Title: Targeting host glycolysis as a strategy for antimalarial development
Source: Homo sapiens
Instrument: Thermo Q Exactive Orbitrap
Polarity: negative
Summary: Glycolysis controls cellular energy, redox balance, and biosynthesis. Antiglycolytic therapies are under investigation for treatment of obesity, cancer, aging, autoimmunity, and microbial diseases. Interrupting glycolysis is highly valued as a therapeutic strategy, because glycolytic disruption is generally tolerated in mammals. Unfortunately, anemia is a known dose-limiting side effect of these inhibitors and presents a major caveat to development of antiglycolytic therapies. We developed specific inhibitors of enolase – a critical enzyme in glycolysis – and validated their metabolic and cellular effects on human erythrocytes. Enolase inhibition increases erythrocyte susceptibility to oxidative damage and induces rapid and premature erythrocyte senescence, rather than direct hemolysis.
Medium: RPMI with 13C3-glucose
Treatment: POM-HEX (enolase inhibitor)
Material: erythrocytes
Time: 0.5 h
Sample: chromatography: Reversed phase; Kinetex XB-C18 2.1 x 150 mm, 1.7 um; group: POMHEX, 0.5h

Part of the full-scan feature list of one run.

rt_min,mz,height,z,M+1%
1.22,204.019,4.5e5,-,-
1.22,313.161,4.3e5,-,-
1.22,310.151,4.0e5,-,-
1.22,214.048,3.4e5,-,-
1.22,96.920,2.9e5,-,-
1.22,135.030,2.7e5,-,-
1.22,368.982,2.0e5,-,-
1.22,275.054,2.0e5,-,-
1.22,134.046,1.9e5,-,-
1.22,168.856,1.1e5,-,-
1.22,184.830,1.0e5,-,-
1.22,242.790,9.8e4,-,-
1.22,182.833,9.7e4,-,-
1.22,166.050,8.6e4,-,-
1.22,134.060,6.6e4,-,-
1.22,353.009,6.1e4,-,-
1.22,458.889,5.3e4,-,-
1.22,152.882,5.1e4,-,-
1.22,207.050,5.1e4,-,-
1.23,221.121,2.0e6,1,8
1.23,94.923,1.8e6,-,-
1.23,374.245,1.5e6,1,21
1.23,434.266,8.6e5,1,28
1.23,420.250,8.5e5,1,24
1.23,612.343,2.7e5,-,-
1.23,299.098,2.3e5,-,-
1.23,207.105,2.0e5,-,-
1.23,464.276,1.8e5,-,-
1.23,353.049,1.7e5,-,-
1.23,412.218,1.5e5,-,-
1.23,316.722,1.1e5,-,-
1.23,285.083,9.7e4,-,-
1.23,300.748,9.3e4,-,-
1.23,211.126,9.2e4,-,-
1.23,168.065,8.9e4,-,-
1.23,166.859,8.0e4,-,-
1.23,258.764,7.7e4,-,-
1.23,222.120,6.3e4,-,-
1.23,226.816,6.1e4,-,-
1.23,348.837,6.0e4,-,-
1.23,165.039,5.5e4,-,-
1.23,292.838,5.3e4,-,-
1.23,258.892,5.2e4,-,-
1.23,260.761,5.1e4,-,-
1.23,346.840,4.8e4,-,-
1.23,224.818,4.7e4,-,-
1.23,290.840,4.7e4,-,-
1.23,248.863,4.6e4,-,-
1.23,244.787,4.5e4,-,-
1.23,174.930,4.5e4,-,-
1.23,241.074,4.5e4,-,-
1.24,115.919,5.4e5,-,-
1.24,164.070,2.7e5,-,-
1.24,170.901,1.2e5,-,-
1.24,143.977,8.6e4,-,-
1.24,276.863,6.1e4,-,-
1.24,189.040,5.8e4,-,-
1.24,340.767,5.7e4,-,-
1.24,240.793,5.6e4,-,-
1.24,324.793,5.1e4,-,-
1.24,259.022,4.8e4,-,-
1.24,172.898,3.9e4,-,-
1.24,192.901,3.9e4,-,-
1.25,131.081,5.5e5,-,-
1.25,113.023,4.5e5,-,-
1.25,78.957,4.4e5,-,-
1.25,130.943,1.9e5,-,-
1.25,145.097,1.8e5,-,-
1.25,314.924,1.4e5,-,-
1.25,354.911,6.2e4,-,-
1.25,298.931,5.9e4,-,-
1.25,356.908,5.2e4,-,-
1.25,373.024,5.0e4,-,-
1.25,159.991,4.9e4,-,-
1.25,161.993,4.7e4,-,-
1.25,266.963,4.4e4,-,-
1.25,210.060,4.3e4,-,-
1.25,380.952,4.3e4,-,-
1.25,180.930,4.2e4,-,-
1.25,462.917,4.0e4,-,-
1.25,156.924,4.0e4,-,-
1.25,126.995,3.5e4,-,-
1.27,178.972,2.0e5,-,-
1.27,284.934,5.1e4,-,-
1.27,518.908,4.8e4,-,-
1.27,194.988,4.6e4,-,-
1.27,164.956,4.1e4,-,-
1.27,576.867,3.9e4,-,-
1.27,454.846,3.1e4,-,-
1.28,141.015,1.8e7,1,5
1.28,238.993,8.3e5,-,-
1.28,223.019,7.1e5,-,-
1.28,336.971,6.6e5,1,11
1.28,320.997,6.0e5,1,9
1.28,254.967,3.8e5,-,-
1.28,418.974,3.6e5,1,12
1.28,434.947,3.3e5,1,13
1.28,173.103,3.2e5,-,-
1.28,322.955,2.8e5,-,-
1.28,305.023,2.8e5,-,-
1.28,394.929,2.4e5,-,-
1.28,403.000,2.0e5,-,-
1.28,492.906,1.4e5,-,-
1.28,516.951,1.3e5,-,-
1.28,450.921,1.3e5,-,-
1.28,240.952,1.2e5,-,-
1.28,500.977,1.0e5,-,-
1.28,396.926,1.0e5,-,-
1.28,213.085,8.8e4,-,-
1.28,314.905,7.8e4,-,-
1.28,502.935,6.9e4,-,-
1.28,428.874,6.7e4,-,-
1.28,387.026,6.6e4,-,-
1.28,324.090,5.7e4,-,-
1.28,590.883,5.7e4,-,-
1.28,290.861,5.3e4,-,-
1.28,510.877,5.2e4,-,-
1.28,103.029,4.9e4,-,-
1.28,486.961,4.8e4,-,-
1.28,531.022,4.2e4,-,-
1.28,274.887,3.5e4,-,-
1.28,172.000,2.9e4,-,-
1.29,156.990,1.1e7,1,4
1.29,352.945,3.7e5,-,-
1.29,82.028,1.8e5,-,-
1.29,532.925,1.2e5,-,-
1.29,240.992,6.3e4,-,-
1.29,229.059,6.2e4,-,-
1.29,256.966,5.8e4,-,-
1.29,255.107,5.5e4,-,-
1.29,574.909,5.2e4,-,-
1.29,614.927,5.1e4,-,-
1.29,473.307,4.8e4,-,-
1.29,436.905,4.7e4,-,-
1.29,148.050,4.5e4,-,-
1.29,120.055,4.3e4,-,-
1.29,230.046,4.0e4,-,-
1.29,132.084,3.5e4,-,-
1.29,227.101,2.9e4,-,-
1.31,194.946,1.4e5,-,-
1.31,84.989,3.8e4,-,-
1.31,454.938,3.0e4,-,-
1.32,347.040,9.7e4,-,-
1.32,211.929,4.6e4,-,-
1.32,270.916,4.1e4,-,-
1.32,368.893,3.9e4,-,-
1.32,372.935,2.4e4,-,-
1.33,176.980,3.3e5,1,11
1.33,152.935,9.0e4,-,-
1.33,154.932,7.6e4,-,-
1.33,162.964,5.4e4,-,-
1.33,152.917,4.7e4,-,-
1.33,134.924,4.3e4,-,-
1.33,274.958,3.7e4,-,-
1.33,90.934,3.7e4,-,-
1.33,161.010,3.1e4,-,-
1.34,258.984,4.4e4,-,-
1.37,259.073,6.2e4,-,-
1.38,403.000,1.9e5,-,-
1.38,141.010,9.7e4,-,-
1.38,141.011,6.4e4,-,-
1.38,275.047,5.4e4,-,-
1.38,156.983,5.3e4,-,-
1.38,387.026,5.3e4,-,-
1.38,322.994,4.5e4,-,-
1.38,321.080,3.7e4,-,-
1.38,518.949,3.3e4,-,-
1.38,324.090,3.0e4,-,-
1.38,228.039,2.8e4,-,-
1.38,118.977,2.6e4,-,-
1.38,277.033,2.5e4,-,-
1.39,78.984,2.6e6,-,-
1.39,434.947,3.3e5,1,13
1.39,160.988,2.4e5,-,-
1.39,516.950,1.4e5,-,-
1.39,532.925,1.2e5,-,-
1.39,500.977,9.2e4,-,-
1.39,614.928,6.5e4,-,-
1.39,598.954,5.9e4,-,-
1.39,239.997,5.9e4,-,-
1.39,436.906,3.9e4,-,-
1.39,263.012,3.7e4,-,-
1.39,518.909,3.3e4,-,-
1.39,486.960,3.1e4,-,-
1.39,485.003,3.1e4,-,-
1.39,276.949,3.0e4,-,-
1.39,308.939,2.1e4,-,-
1.40,176.962,2.0e5,-,-
1.40,381.005,1.5e5,1,28
1.40,294.960,1.4e5,-,-
1.40,392.937,1.3e5,-,-
1.40,478.982,1.2e5,1,27
1.40,376.963,1.1e5,-,-
1.40,278.986,1.1e5,-,-
1.40,365.031,8.8e4,-,-
1.40,181.008,8.3e4,-,-
1.40,463.008,7.7e4,-,-
1.40,146.972,7.3e4,-,-
1.40,474.940,7.3e4,-,-
1.40,354.942,7.3e4,-,-
1.40,162.946,6.7e4,-,-
1.40,360.989,6.6e4,-,-
1.40,230.046,6.2e4,-,-
1.40,236.065,5.6e4,-,-
1.40,408.911,5.6e4,-,-
1.40,490.914,4.8e4,-,-
1.40,362.948,4.7e4,-,-
1.40,246.020,4.6e4,-,-
1.40,280.944,4.1e4,-,-
1.40,464.966,4.1e4,-,-
1.40,353.948,4.0e4,-,-
1.40,378.921,3.9e4,-,-
1.40,412.882,3.5e4,-,-
1.40,560.985,3.4e4,-,-
1.40,576.959,3.3e4,-,-
1.40,452.919,3.2e4,-,-
1.40,271.081,3.2e4,-,-
1.40,330.879,3.1e4,-,-
1.40,396.908,2.7e4,-,-
1.40,255.971,2.6e4,-,-
1.40,129.065,1.8e4,-,-
1.41,212.090,4.7e5,1,10
1.41,283.028,3.8e5,1,17
1.41,299.002,3.8e5,1,14
1.41,99.005,2.9e5,-,-
1.41,396.979,1.3e5,1,22
1.41,158.969,1.2e5,-,-
1.41,196.982,9.8e4,-,-
1.41,269.013,8.6e4,-,-
1.41,310.934,7.3e4,-,-
1.41,494.956,6.5e4,-,-
1.41,278.929,6.2e4,-,-
1.41,230.062,4.5e4,-,-
1.41,128.994,4.4e4,-,-
1.41,212.957,4.4e4,-,-
1.41,366.990,4.2e4,-,-
1.41,142.995,4.0e4,-,-
1.41,294.902,3.6e4,-,-
1.41,317.976,3.6e4,-,-
1.41,262.955,3.6e4,-,-
1.41,382.964,3.1e4,-,-
1.41,252.039,2.8e4,-,-
1.41,176.043,2.5e4,-,-
1.41,142.065,2.3e4,-,-
1.41,332.953,2.1e4,-,-
1.42,130.086,6.2e6,1,7
1.42,154.061,8.7e5,1,7
1.42,180.065,7.5e5,-,-
1.42,228.064,4.8e5,-,-
1.42,114.979,2.5e5,-,-
1.42,161.099,1.5e5,-,-
1.42,214.048,1.3e5,-,-
1.42,135.030,1.2e5,-,-
1.42,278.043,8.0e4,-,-
1.42,284.986,6.5e4,-,-
1.42,310.151,6.3e4,-,-
1.42,454.238,5.7e4,-,-
1.42,262.069,5.3e4,-,-
1.42,196.934,5.2e4,-,-
1.42,241.017,4.6e4,-,-
1.42,370.076,4.1e4,-,-
1.42,248.036,3.7e4,-,-
1.42,266.020,3.7e4,-,-
1.42,338.995,3.6e4,-,-
1.42,100.963,3.3e4,-,-
1.42,333.950,3.1e4,-,-
1.42,201.014,3.1e4,-,-
1.42,178.050,2.9e4,-,-
1.42,354.969,2.8e4,-,-
1.42,201.032,2.4e4,-,-
1.42,232.902,2.2e4,-,-
1.42,133.013,1.9e4,-,-
1.44,115.919,6.0e5,-,-
1.44,130.943,1.6e5,-,-
1.44,116.919,7.0e4,-,-
1.44,276.937,4.2e4,-,-
1.44,256.991,3.7e4,-,-
1.44,373.209,2.4e4,-,-
1.44,318.974,2.0e4,-,-
1.44,203.082,1.7e4,-,-
1.45,258.083,5.3e4,-,-
1.45,441.014,2.3e4,-,-
1.45,118.979,2.2e4,-,-
1.45,198.944,1.7e4,-,-
1.45,134.951,1.6e4,-,-
1.45,224.103,1.2e4,-,-
1.46,201.025,6.6e6,1,10
1.46,187.009,1.1e6,1,2
1.46,272.099,1.8e5,-,-
1.46,188.009,1.2e5,1,19
1.46,172.993,1.2e5,-,-
1.46,85.039,8.7e4,-,-
1.46,329.021,4.3e4,1,30
1.46,274.096,3.1e4,-,-
1.46,177.981,2.5e4,-,-
1.46,260.963,2.5e4,-,-
1.46,303.112,1.8e4,-,-
1.46,164.961,1.6e4,-,-
1.46,164.943,1.6e4,-,-
1.46,425.040,1.2e4,-,-
1.47,94.979,1.6e6,-,-
1.47,159.014,6.3e5,1,3
1.47,343.037,1.5e5,1,21
1.47,236.992,1.2e5,1,17
1.47,178.959,1.1e5,-,-
1.47,160.934,1.1e5,-,-
1.47,117.003,1.0e5,-,-
1.47,144.998,9.2e4,-,-
1.47,346.055,8.9e4,-,-
1.47,138.055,8.4e4,-,-
1.47,301.026,7.5e4,1,28
1.47,238.981,7.0e4,-,-
1.47,160.014,6.9e4,-,-
1.47,206.981,6.3e4,-,-
1.47,132.922,5.0e4,-,-
1.47,157.034,4.7e4,-,-
1.47,134.969,4.0e4,-,-
1.47,287.011,2.8e4,-,-
1.47,116.958,2.7e4,-,-
1.47,227.002,1.9e4,-,-
1.47,281.091,1.6e4,-,-
1.47,154.914,1.6e4,-,-
1.47,209.057,1.3e4,-,-
1.47,161.934,1.3e4,-,-
1.49,174.001,4.2e4,-,-
1.49,359.014,3.0e4,-,-
1.49,222.976,2.4e4,-,-
1.49,150.888,2.0e4,-,-
1.49,377.985,2.0e4,-,-
1.49,259.016,1.4e4,-,-
1.50,78.984,4.1e6,1,1
1.50,220.997,2.4e5,-,-
1.50,260.942,2.7e4,-,-
1.50,376.987,2.4e4,-,-
1.50,258.953,1.6e4,-,-
1.50,303.000,1.5e4,-,-
1.50,198.931,1.1e4,-,-
1.51,63.961,1.4e6,-,-
1.51,79.956,1.1e5,-,-
1.51,65.957,8.3e4,-,-
1.51,80.964,6.1e4,-,-
1.51,240.969,5.6e4,-,-
1.51,180.960,4.4e4,-,-
1.51,125.961,3.6e4,-,-
1.51,222.994,3.2e4,-,-
1.51,136.006,3.0e4,-,-
1.51,79.984,3.0e4,-,-
1.51,95.979,2.8e4,-,-
1.51,152.001,2.3e4,-,-
1.51,135.970,1.9e4,-,-
1.51,176.916,1.9e4,-,-
1.51,118.991,1.7e4,-,-
1.51,60.987,1.3e4,-,-
1.52,178.910,3.2e5,-,-
1.52,76.986,2.3e5,-,-
1.52,96.958,1.8e5,-,-
1.52,117.995,1.2e5,-,-
1.52,93.971,5.0e4,-,-
1.52,163.887,4.5e4,-,-
1.52,109.990,4.2e4,-,-
1.52,95.951,3.7e4,-,-
1.52,179.910,3.5e4,-,-
1.52,119.975,3.2e4,-,-
1.52,210.900,3.1e4,-,-
1.52,121.990,2.6e4,-,-
1.52,94.982,2.5e4,-,-
1.52,255.945,2.2e4,-,-
1.52,112.953,2.0e4,-,-
1.52,125.949,1.8e4,-,-
1.54,194.905,4.7e4,-,-
1.54,217.853,3.6e4,-,-
1.54,335.975,2.7e4,-,-
1.54,254.948,2.1e4,-,-
1.54,114.948,1.8e4,-,-
1.54,180.906,1.5e4,-,-
1.54,334.977,1.4e4,-,-
1.55,94.979,3.0e6,1,1
1.55,216.853,1.5e5,-,-
1.55,148.042,6.9e4,-,-
1.55,99.924,5.8e4,-,-
1.55,238.989,1.7e4,-,-
1.55,258.940,1.3e4,-,-
1.55,194.981,1.3e4,-,-
1.56,78.984,2.3e6,-,-
1.56,116.927,2.2e6,-,-
1.56,158.938,2.6e5,-,-
1.56,159.938,5.8e4,-,-
1.56,258.083,4.7e4,-,-
1.56,156.998,3.4e4,-,-
1.56,184.009,1.7e4,-,-
1.56,214.859,1.7e4,-,-
1.57,130.086,7.2e6,1,6
1.57,180.065,4.8e5,1,11
1.57,272.099,2.5e5,1,15
1.57,212.090,1.5e5,1,8
1.57,228.064,1.3e5,-,-
1.57,136.050,6.3e4,-,-
1.57,135.030,5.6e4,-,-
1.57,230.088,4.0e4,-,-
1.57,307.047,3.8e4,-,-
